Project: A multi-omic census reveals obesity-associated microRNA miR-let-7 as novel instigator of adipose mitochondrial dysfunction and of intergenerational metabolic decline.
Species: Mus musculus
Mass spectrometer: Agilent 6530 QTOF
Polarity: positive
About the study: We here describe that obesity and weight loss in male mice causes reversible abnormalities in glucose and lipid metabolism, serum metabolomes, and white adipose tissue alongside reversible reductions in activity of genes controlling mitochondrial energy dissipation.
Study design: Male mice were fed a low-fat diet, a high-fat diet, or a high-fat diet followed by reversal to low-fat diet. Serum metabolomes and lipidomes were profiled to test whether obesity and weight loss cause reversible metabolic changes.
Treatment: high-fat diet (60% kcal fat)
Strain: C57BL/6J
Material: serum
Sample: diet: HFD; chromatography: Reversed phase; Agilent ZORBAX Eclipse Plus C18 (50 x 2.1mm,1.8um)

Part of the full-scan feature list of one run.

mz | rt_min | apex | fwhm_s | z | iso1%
242.060 | 4.39 | 1.2e3 | 3 | - | -
715.351 | 4.39 | 1.2e3 | 2 | - | -
238.109 | 4.39 | 1.0e3 | 7 | - | -
805.413 | 4.39 | 7.4e2 | 2 | - | -
479.689 | 4.40 | 3.4e3 | 2 | 1 | 30
813.895 | 4.40 | 3.0e3 | 2 | 2 | 69
175.034 | 4.40 | 2.2e3 | 3 | - | -
814.892 | 4.40 | 1.9e3 | 2 | - | -
572.717 | 4.40 | 1.5e3 | 2 | - | -
553.573 | 4.40 | 1.2e3 | 2 | - | -
815.390 | 4.40 | 7.8e2 | 1 | - | -
784.078 | 4.40 | 7.0e2 | 2 | - | -
821.877 | 4.40 | 6.8e2 | 8 | 2 | 113
473.197 | 4.40 | 3.3e3 | 2 | - | -
467.190 | 4.40 | 3.0e3 | 2 | - | -
429.233 | 4.40 | 2.9e3 | 2 | 1 | 35
253.119 | 4.40 | 2.1e3 | 2 | - | -
419.312 | 4.40 | 8.1e2 | 22 | - | -
154.967 | 4.41 | 1.2e3 | 11 | - | -
127.113 | 4.41 | 8.1e2 | 3 | - | -
261.983 | 4.41 | 7.4e2 | 2 | - | -
274.180 | 4.41 | 6.9e2 | 5 | - | -
319.173 | 4.41 | 3.6e3 | 2 | - | -
102.127 | 4.42 | 1.1e3 | 16 | - | -
660.600 | 4.42 | 7.9e2 | 1 | - | -
459.279 | 4.42 | 2.3e3 | 2 | - | -
421.205 | 4.42 | 2.1e3 | 2 | - | -
670.385 | 4.42 | 1.4e3 | 2 | - | -
213.110 | 4.42 | 1.2e3 | 6 | - | -
380.192 | 4.43 | 2.0e3 | 2 | 2 | 45
497.231 | 4.43 | 1.7e3 | 2 | - | -
723.366 | 4.43 | 7.2e2 | 2 | 1 | 68
231.103 | 4.43 | 1.7e3 | 4 | - | -
309.131 | 4.43 | 1.1e3 | 5 | - | -
223.992 | 4.43 | 1.1e3 | 3 | - | -
171.099 | 4.43 | 8.9e2 | 4 | - | -
781.363 | 4.43 | 8.6e2 | 2 | - | -
302.197 | 4.43 | 7.5e2 | 3 | - | -
263.077 | 4.43 | 7.3e2 | 2 | - | -
210.170 | 4.44 | 3.7e3 | 4 | - | -
117.091 | 4.44 | 3.2e3 | 4 | - | -
435.184 | 4.44 | 1.6e3 | 1 | - | -
217.126 | 4.44 | 1.1e3 | 3 | - | -
277.101 | 4.44 | 1.1e3 | 2 | - | -
516.305 | 4.44 | 9.1e2 | 2 | - | -
268.120 | 4.44 | 8.7e2 | 2 | - | -
374.226 | 4.44 | 7.9e2 | 3 | - | -
147.075 | 4.44 | 7.3e2 | 11 | - | -
430.229 | 4.45 | 2.9e3 | 1 | - | -
194.144 | 4.45 | 2.2e3 | 5 | - | -
59.051 | 4.45 | 1.9e3 | 4 | - | -
90.508 | 4.45 | 1.5e3 | 14 | - | -
115.075 | 4.45 | 1.4e3 | 3 | - | -
175.131 | 4.45 | 9.8e2 | 3 | - | -
113.964 | 4.45 | 7.6e2 | 2 | - | -
140.069 | 4.45 | 3.0e3 | 10 | - | -
275.105 | 4.45 | 2.4e3 | 2 | - | -
81.938 | 4.45 | 1.3e3 | 11 | - | -
188.073 | 4.45 | 1.2e3 | 2 | - | -
405.173 | 4.46 | 4.0e3 | 2 | - | -
298.130 | 4.46 | 3.0e3 | 2 | - | -
145.049 | 4.46 | 9.1e2 | 5 | - | -
169.085 | 4.46 | 7.1e2 | 4 | - | -
298.126 | 4.46 | 3.3e3 | 3 | - | -
61.008 | 4.46 | 1.8e3 | 12 | - | -
757.673 | 4.47 | 2.3e3 | 2 | - | -
757.102 | 4.47 | 2.2e3 | 2 | - | -
172.955 | 4.47 | 1.1e3 | 8 | - | -
116.072 | 4.47 | 7.3e2 | 3 | - | -
199.095 | 4.47 | 7.0e2 | 7 | - | -
410.720 | 4.47 | 4.1e3 | 2 | 2 | 33
757.244 | 4.47 | 3.5e3 | 2 | - | -
883.119 | 4.47 | 3.5e3 | 3 | 3 | 148
413.196 | 4.47 | 3.2e3 | 2 | 2 | 32
511.219 | 4.47 | 2.0e3 | 2 | - | -
328.194 | 4.47 | 1.9e3 | 3 | - | -
105.035 | 4.47 | 1.8e3 | 2 | - | -
756.956 | 4.47 | 1.3e3 | 2 | - | -
424.189 | 4.47 | 9.7e2 | 2 | - | -
910.289 | 4.47 | 8.1e2 | 2 | - | -
263.083 | 4.47 | 7.6e2 | 2 | - | -
910.453 | 4.47 | 7.0e2 | 2 | - | -
180.066 | 4.48 | 3.9e3 | 2 | - | -
757.530 | 4.48 | 2.8e3 | 3 | - | -
517.219 | 4.48 | 1.2e3 | 2 | - | -
884.268 | 4.48 | 8.6e2 | 2 | - | -
100.157 | 4.48 | 7.5e2 | 14 | - | -
525.288 | 4.48 | 4.2e3 | 2 | 1 | 27
114.067 | 4.48 | 3.2e3 | 27 | - | -
125.986 | 4.48 | 3.0e3 | 29 | - | -
158.965 | 4.48 | 1.9e3 | 3 | - | -
1044.429 | 4.48 | 1.5e3 | 2 | - | -
757.812 | 4.48 | 1.4e3 | 3 | - | -
359.136 | 4.48 | 1.0e3 | 1 | - | -
460.274 | 4.49 | 4.0e3 | 2 | - | -
882.956 | 4.49 | 1.6e3 | 3 | - | -
171.096 | 4.49 | 1.2e3 | 4 | - | -
522.338 | 4.49 | 9.7e2 | 2 | - | -
503.304 | 4.49 | 9.6e2 | 2 | - | -
261.130 | 4.49 | 7.8e2 | 2 | - | -
541.264 | 4.49 | 7.4e2 | 2 | - | -
216.130 | 4.50 | 1.9e3 | 3 | - | -
465.233 | 4.50 | 1.4e3 | 2 | - | -
84.960 | 4.50 | 1.2e3 | 8 | - | -
254.137 | 4.50 | 2.3e3 | 2 | - | -
136.052 | 4.50 | 1.7e3 | 7 | - | -
210.167 | 4.50 | 8.0e2 | 3 | - | -
358.243 | 4.51 | 3.2e3 | 2 | - | -
514.234 | 4.51 | 1.5e3 | 2 | - | -
299.162 | 4.51 | 8.0e2 | 2 | - | -
509.224 | 4.51 | 7.5e2 | 2 | - | -
479.208 | 4.51 | 7.3e2 | 2 | - | -
363.198 | 4.51 | 7.0e2 | 2 | - | -
432.733 | 4.51 | 3.2e3 | 2 | 2 | 32
435.209 | 4.51 | 1.8e3 | 2 | - | -
158.962 | 4.51 | 1.8e3 | 8 | - | -
474.252 | 4.51 | 1.8e3 | 3 | - | -
169.119 | 4.51 | 9.6e2 | 4 | - | -
474.256 | 4.52 | 1.7e3 | 2 | - | -
178.123 | 4.52 | 9.4e2 | 7 | - | -
303.100 | 4.52 | 8.0e2 | 2 | - | -
924.014 | 4.52 | 1.5e3 | 30 | - | -
146.980 | 4.52 | 1.1e3 | 6 | - | -
282.107 | 4.52 | 1.0e3 | 2 | - | -
908.631 | 4.52 | 9.0e2 | 4 | - | -
798.977 | 4.52 | 7.3e2 | 4 | - | -
151.035 | 4.52 | 7.0e2 | 12 | - | -
444.243 | 4.53 | 3.6e3 | 2 | - | -
539.265 | 4.53 | 3.5e3 | 2 | 1 | 26
775.383 | 4.53 | 3.3e3 | 2 | 1 | 50
194.137 | 4.53 | 1.1e3 | 8 | - | -
263.078 | 4.53 | 8.6e2 | 4 | - | -
130.047 | 4.53 | 8.5e2 | 3 | - | -
932.136 | 4.53 | 8.1e2 | 2 | - | -
209.110 | 4.53 | 6.7e2 | 3 | - | -
584.275 | 4.53 | 3.3e3 | 2 | 1 | 43
449.201 | 4.53 | 2.0e3 | 1 | - | -
926.973 | 4.53 | 1.0e3 | 2 | - | -
296.168 | 4.53 | 9.4e2 | 3 | - | -
569.315 | 4.54 | 3.4e3 | 2 | - | -
470.800 | 4.54 | 1.1e3 | 2 | - | -
212.118 | 4.54 | 8.1e2 | 3 | - | -
977.992 | 4.54 | 3.3e3 | 3 | - | -
216.138 | 4.54 | 2.8e3 | 2 | - | -
982.991 | 4.54 | 2.3e3 | 3 | 2 | 77
982.741 | 4.54 | 2.1e3 | 3 | 2 | 105
304.081 | 4.54 | 1.4e3 | 3 | - | -
782.015 | 4.54 | 1.2e3 | 2 | - | -
982.484 | 4.54 | 1.1e3 | 2 | - | -
90.008 | 4.54 | 7.9e2 | 3 | - | -
91.504 | 4.54 | 6.8e2 | 7 | - | -
976.993 | 4.55 | 3.0e3 | 3 | - | -
781.535 | 4.55 | 1.8e3 | 3 | 3 | 91
372.224 | 4.55 | 1.2e3 | 4 | - | -
988.244 | 4.55 | 9.0e2 | 2 | - | -
780.890 | 4.56 | 2.7e3 | 2 | 2 | 93
647.019 | 4.56 | 1.9e3 | 4 | - | -
504.302 | 4.56 | 1.8e3 | 2 | - | -
781.701 | 4.56 | 1.1e3 | 2 | 2 | 84
642.456 | 4.56 | 9.7e2 | 1 | - | -
990.964 | 4.56 | 8.2e2 | 3 | - | -
991.227 | 4.56 | 7.9e2 | 2 | 2 | 97
937.440 | 4.56 | 7.8e2 | 2 | - | -
188.129 | 4.56 | 3.7e3 | 2 | - | -
646.876 | 4.56 | 1.9e3 | 3 | - | -
647.159 | 4.56 | 1.6e3 | 2 | - | -
916.017 | 4.56 | 1.0e3 | 1 | - | -
938.038 | 4.56 | 8.7e2 | 1 | - | -
909.623 | 4.56 | 7.4e2 | 2 | - | -
904.832 | 4.57 | 3.5e3 | 4 | - | -
175.033 | 4.57 | 1.4e3 | 3 | - | -
231.124 | 4.57 | 1.4e3 | 2 | - | -
758.351 | 4.57 | 7.5e2 | 2 | - | -
915.615 | 4.57 | 6.9e2 | 2 | - | -
646.735 | 4.57 | 2.0e3 | 3 | - | -
267.044 | 4.57 | 1.7e3 | 3 | - | -
226.017 | 4.57 | 1.3e3 | 2 | - | -
647.298 | 4.57 | 9.8e2 | 3 | - | -
344.251 | 4.57 | 8.5e2 | 3 | - | -
763.352 | 4.57 | 7.9e2 | 2 | 3 | 100
346.186 | 4.58 | 2.6e3 | 3 | - | -
518.281 | 4.58 | 9.0e2 | 1 | - | -
578.338 | 4.58 | 3.9e3 | 3 | 1 | 38
830.429 | 4.58 | 2.4e3 | 2 | 2 | 70
957.840 | 4.58 | 2.2e3 | 2 | - | -
958.034 | 4.58 | 1.2e3 | 2 | - | -
158.999 | 4.58 | 1.1e3 | 5 | - | -
183.102 | 4.58 | 1.1e3 | 5 | - | -
957.242 | 4.58 | 8.3e2 | 1 | - | -
437.718 | 4.58 | 8.2e2 | 2 | - | -
204.124 | 4.59 | 3.0e3 | 2 | - | -
613.338 | 4.59 | 2.0e3 | 2 | - | -
583.293 | 4.59 | 1.9e3 | 2 | 1 | 40
957.637 | 4.59 | 1.7e3 | 2 | - | -
77.039 | 4.59 | 1.4e3 | 2 | - | -
171.524 | 4.59 | 1.1e3 | 3 | - | -
493.225 | 4.59 | 7.5e2 | 2 | - | -
841.917 | 4.59 | 6.7e2 | 1 | - | -
116.071 | 4.59 | 3.8e3 | 4 | - | -
301.021 | 4.59 | 3.4e3 | 2 | - | -
